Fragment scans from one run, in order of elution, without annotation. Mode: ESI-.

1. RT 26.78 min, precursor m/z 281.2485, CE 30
M/Z, rel. int.
116.972, 5
281.249, 999

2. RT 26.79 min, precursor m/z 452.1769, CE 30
M/Z, rel. int.
54.583, 215
56.757, 215
60.444, 200
61.988, 999
69.692, 224
91.142, 194
100.603, 213
109.711, 207
128.897, 241
144.365, 225
325.132, 222

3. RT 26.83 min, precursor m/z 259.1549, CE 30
M/Z, rel. int.
59.014, 761
87.009, 999
99.045, 398
126.123, 283
143.072, 260
259.153, 534

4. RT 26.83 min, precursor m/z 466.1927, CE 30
M/Z, rel. int.
61.988, 999
122.695, 237
164.112, 264
252.700, 243
269.909, 293

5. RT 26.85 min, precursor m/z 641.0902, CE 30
M/Z, rel. int.
79.700, 942
79.785, 650
100.934, 999
158.976, 908
200.566, 877
519.755, 849

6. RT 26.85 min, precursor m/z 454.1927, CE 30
M/Z, rel. int.
53.027, 249
61.988, 999
231.982, 222
376.954, 222

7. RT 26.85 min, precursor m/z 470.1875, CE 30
M/Z, rel. int.
61.988, 999
89.327, 214
93.633, 200
132.773, 219
181.771, 212
273.132, 186

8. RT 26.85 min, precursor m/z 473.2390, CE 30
M/Z, rel. int.
59.014, 999
249.014, 347
328.814, 366
426.347, 396

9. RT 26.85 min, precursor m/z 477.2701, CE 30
M/Z, rel. int.
59.014, 741
61.988, 999
78.226, 421
154.373, 415
175.264, 428

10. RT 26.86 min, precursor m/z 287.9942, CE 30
M/Z, rel. int.
59.014, 999
203.973, 92
227.974, 152

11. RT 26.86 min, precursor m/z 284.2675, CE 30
M/Z, rel. int.
59.014, 89
66.922, 98
102.986, 89
114.027, 102
284.267, 999

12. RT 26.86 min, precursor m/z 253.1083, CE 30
M/Z, rel. int.
51.928, 414
52.939, 439
160.115, 399
172.790, 429
209.155, 999

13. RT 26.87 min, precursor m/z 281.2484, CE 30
M/Z, rel. int.
281.183, 8
281.249, 999
281.330, 7

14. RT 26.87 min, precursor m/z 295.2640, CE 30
M/Z, rel. int.
51.691, 91
52.507, 99
203.625, 86
295.265, 999

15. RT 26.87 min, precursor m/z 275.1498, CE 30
M/Z, rel. int.
59.014, 743
176.161, 335
195.954, 365
275.152, 999

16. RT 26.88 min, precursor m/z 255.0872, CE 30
M/Z, rel. int.
173.045, 999

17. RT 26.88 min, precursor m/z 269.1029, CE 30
M/Z, rel. int.
173.047, 999

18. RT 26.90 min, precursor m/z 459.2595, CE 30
M/Z, rel. int.
59.014, 999
313.207, 446
412.161, 437
413.078, 433

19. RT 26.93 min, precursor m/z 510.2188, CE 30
M/Z, rel. int.
61.988, 999
114.867, 253
161.112, 257
301.283, 261
392.007, 307

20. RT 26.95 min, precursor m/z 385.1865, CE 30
M/Z, rel. int.
53.407, 606
56.319, 502
59.014, 999
168.422, 511
320.659, 500
385.190, 623

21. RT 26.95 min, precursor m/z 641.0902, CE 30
M/Z, rel. int.
94.997, 999
100.934, 556
158.976, 741
224.843, 437

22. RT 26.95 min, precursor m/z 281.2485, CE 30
M/Z, rel. int.
281.141, 6
281.183, 8
281.249, 999
281.331, 7

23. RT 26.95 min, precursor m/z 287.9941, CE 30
M/Z, rel. int.
59.014, 999
88.984, 78
203.973, 90
227.972, 131

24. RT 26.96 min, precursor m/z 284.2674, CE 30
M/Z, rel. int.
87.009, 123
121.030, 94
202.027, 95
221.979, 95
227.091, 97
284.268, 999

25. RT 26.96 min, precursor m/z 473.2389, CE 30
M/Z, rel. int.
59.014, 999
61.989, 386
321.896, 286
435.517, 347

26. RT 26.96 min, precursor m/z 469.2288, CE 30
M/Z, rel. int.
61.988, 999
76.674, 166
212.478, 197
401.391, 227

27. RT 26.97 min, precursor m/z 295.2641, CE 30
M/Z, rel. int.
57.990, 116
65.050, 104
79.987, 112
111.955, 101
267.703, 103
295.263, 999

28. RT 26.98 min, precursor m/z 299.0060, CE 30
M/Z, rel. int.
59.014, 251
87.009, 161
139.929, 123
217.003, 999

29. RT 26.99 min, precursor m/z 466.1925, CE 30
M/Z, rel. int.
56.264, 202
61.988, 999
173.861, 212
178.698, 197
189.952, 212
199.414, 275

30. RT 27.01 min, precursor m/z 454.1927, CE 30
M/Z, rel. int.
56.893, 257
61.988, 999
87.863, 251
109.065, 324
137.980, 239
220.255, 239

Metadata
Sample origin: Caenorhabditis elegans
Instrument: Thermo Orbitrap ID-X Tribrid
Study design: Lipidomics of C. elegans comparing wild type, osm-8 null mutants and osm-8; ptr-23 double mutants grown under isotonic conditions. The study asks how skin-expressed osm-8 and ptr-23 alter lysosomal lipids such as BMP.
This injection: method: negative mode lipidomics, C18; time: day 1 adult; material: whole worms (day 1 adults); medium: NGM plates with OP50, 51 mM NaCl; genotype: wild type
Dataset: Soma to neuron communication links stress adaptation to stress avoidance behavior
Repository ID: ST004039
